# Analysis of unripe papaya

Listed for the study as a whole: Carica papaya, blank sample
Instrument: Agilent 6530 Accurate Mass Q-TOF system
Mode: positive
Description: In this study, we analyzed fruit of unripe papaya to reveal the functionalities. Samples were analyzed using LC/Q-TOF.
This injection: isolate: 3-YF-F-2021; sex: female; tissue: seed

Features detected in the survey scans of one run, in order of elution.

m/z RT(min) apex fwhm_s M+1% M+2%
144.981 42.94 1.8e3 38 - -
261.108 42.94 1.6e3 11 - -
328.896 42.95 1.6e3 19 - -
184.981 42.97 2.4e3 16 - -
167.011 42.98 1.2e3 11 - -
257.937 43.01 1.2e3 3 - -
185.061 43.02 1.2e3 4 - -
256.980 43.02 1.6e3 3 - -
140.960 43.03 1.9e3 29 - -
225.985 43.05 1.3e3 10 - -
255.940 43.05 1.2e3 5 - -
185.064 43.06 1.3e3 16 - -
200.935 43.07 1.2e3 3 - -
167.012 43.08 1.2e3 9 - -
224.988 43.09 1.3e3 10 - -
153.032 43.11 1.5e3 7 - -
261.109 43.11 1.4e3 7 - -
261.108 43.22 1.6e3 4 - -
129.020 43.22 1.4e3 5 - -
224.988 43.23 1.1e3 9 - -
241.001 43.27 1.4e3 3 - -
99.968 43.28 1.2e3 5 - -
146.981 43.28 1.2e3 20 - -
146.979 43.35 1.3e3 4 - -
214.915 43.38 1.9e3 12 - -
255.938 43.38 1.5e3 22 - -
140.961 43.42 1.5e3 12 - -
153.032 43.47 1.4e3 20 - -
182.968 43.47 1.7e3 7 - -
171.149 43.49 1.2e3 4 - -
255.939 43.50 1.5e3 5 - -
129.021 43.53 1.2e3 11 - -
128.023 43.53 1.2e3 2 - -
143.959 43.54 1.4e3 10 - -
153.948 43.55 1.3e3 10 - -
214.917 43.57 1.5e3 2 - -
128.023 43.59 1.6e3 10 - -
163.131 43.60 2.5e3 54 - -
140.959 43.60 1.5e3 20 - -
182.970 43.62 1.7e3 9 - -
